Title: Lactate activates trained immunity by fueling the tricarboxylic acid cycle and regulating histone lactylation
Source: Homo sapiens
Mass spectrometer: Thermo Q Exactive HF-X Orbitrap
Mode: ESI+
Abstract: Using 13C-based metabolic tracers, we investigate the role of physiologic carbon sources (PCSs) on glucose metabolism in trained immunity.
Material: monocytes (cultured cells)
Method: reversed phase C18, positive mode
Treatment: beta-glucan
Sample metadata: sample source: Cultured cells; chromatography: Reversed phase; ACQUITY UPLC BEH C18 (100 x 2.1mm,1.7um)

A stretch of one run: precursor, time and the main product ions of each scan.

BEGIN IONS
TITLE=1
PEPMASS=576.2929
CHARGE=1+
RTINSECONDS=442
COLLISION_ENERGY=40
62.0601 499
79.0542 976
91.0542 853
93.0698 677
98.9843 733
104.1068 443
105.0699 481
117.0696 380
119.0855 447
129.0700 354
131.0853 574
141.0702 466
184.0732 999
208.9397 408
303.7542 650
399.2510 392
522.2589 565
540.2737 576
END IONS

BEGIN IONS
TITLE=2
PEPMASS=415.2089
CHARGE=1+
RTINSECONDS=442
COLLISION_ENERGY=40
57.0106 20
94.0479 20
119.0855 22
121.0677 20
303.7451 42
303.7622 26
339.9380 19
397.1960 27
415.2083 999
END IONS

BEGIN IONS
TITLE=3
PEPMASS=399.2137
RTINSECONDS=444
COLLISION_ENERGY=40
50.0047 32
52.9344 28
87.9536 33
133.9644 28
163.0388 31
172.0565 36
173.1550 36
180.9418 31
208.9457 74
280.7091 37
303.7525 100
332.9916 33
399.2128 999
END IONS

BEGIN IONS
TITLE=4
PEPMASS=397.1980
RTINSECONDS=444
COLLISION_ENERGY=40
51.0589 50
58.9511 59
97.9880 47
99.9457 48
181.9533 50
208.9477 82
210.1847 55
223.1749 43
232.9903 44
303.7476 81
397.1978 999
END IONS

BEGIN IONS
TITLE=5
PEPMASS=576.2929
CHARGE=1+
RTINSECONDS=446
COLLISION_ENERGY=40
62.0603 581
67.0543 509
79.0541 550
81.0698 461
91.0542 608
98.9842 592
104.1069 541
105.0700 423
107.0491 441
131.0856 488
184.0733 721
279.1588 448
303.7513 999
399.2512 611
417.2624 552
442.1983 505
522.2596 797
540.2695 442
END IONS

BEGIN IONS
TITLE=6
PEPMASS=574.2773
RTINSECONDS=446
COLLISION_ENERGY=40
79.0544 474
82.0921 398
83.0489 396
86.0963 679
91.0542 715
93.0698 538
95.0492 474
98.9842 945
104.1068 999
105.0698 688
129.0702 660
193.0696 392
208.9416 542
303.7558 737
323.1989 465
380.2690 523
391.2457 435
END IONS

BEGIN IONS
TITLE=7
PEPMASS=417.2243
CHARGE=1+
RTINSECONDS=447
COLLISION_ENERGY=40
114.8676 34
171.0666 29
202.8210 30
204.1161 34
208.9483 52
303.7554 66
399.2135 57
417.2238 999
END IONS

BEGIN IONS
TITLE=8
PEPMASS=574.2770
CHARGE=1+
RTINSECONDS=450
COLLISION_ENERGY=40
67.0543 594
79.0541 773
86.0964 519
91.0542 424
98.9842 580
104.1070 999
105.0698 515
119.0855 449
129.0697 442
184.0734 987
244.8825 397
303.7586 627
324.3022 409
394.8961 412
515.2357 653
520.2465 436
538.2552 451
552.9644 375
END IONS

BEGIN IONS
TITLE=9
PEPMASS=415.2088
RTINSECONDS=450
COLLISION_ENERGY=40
55.0393 54
115.9564 54
115.9617 51
152.1191 56
208.9414 132
270.0951 61
303.7510 125
415.2079 999
END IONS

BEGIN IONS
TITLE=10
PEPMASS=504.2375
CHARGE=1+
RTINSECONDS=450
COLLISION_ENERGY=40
126.8697 382
145.0318 504
148.0605 355
162.0219 595
169.1048 999
188.7772 389
204.2344 393
208.9399 499
208.9487 485
217.1872 359
229.1254 586
272.1672 581
303.7457 748
303.7635 580
305.6850 403
358.1668 680
394.4047 380
475.8278 372
END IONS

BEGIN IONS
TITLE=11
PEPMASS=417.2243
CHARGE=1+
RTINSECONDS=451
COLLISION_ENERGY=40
130.9818 43
185.1216 45
208.9433 106
303.7510 103
417.2241 999
END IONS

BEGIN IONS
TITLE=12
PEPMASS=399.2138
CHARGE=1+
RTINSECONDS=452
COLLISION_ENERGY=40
53.9317 31
114.0553 29
129.0545 37
135.8509 29
163.0390 46
184.0732 33
206.8114 35
208.9396 42
208.9489 35
303.0393 35
303.7587 44
323.0199 31
334.2278 30
376.3067 31
381.2018 105
399.2132 999
END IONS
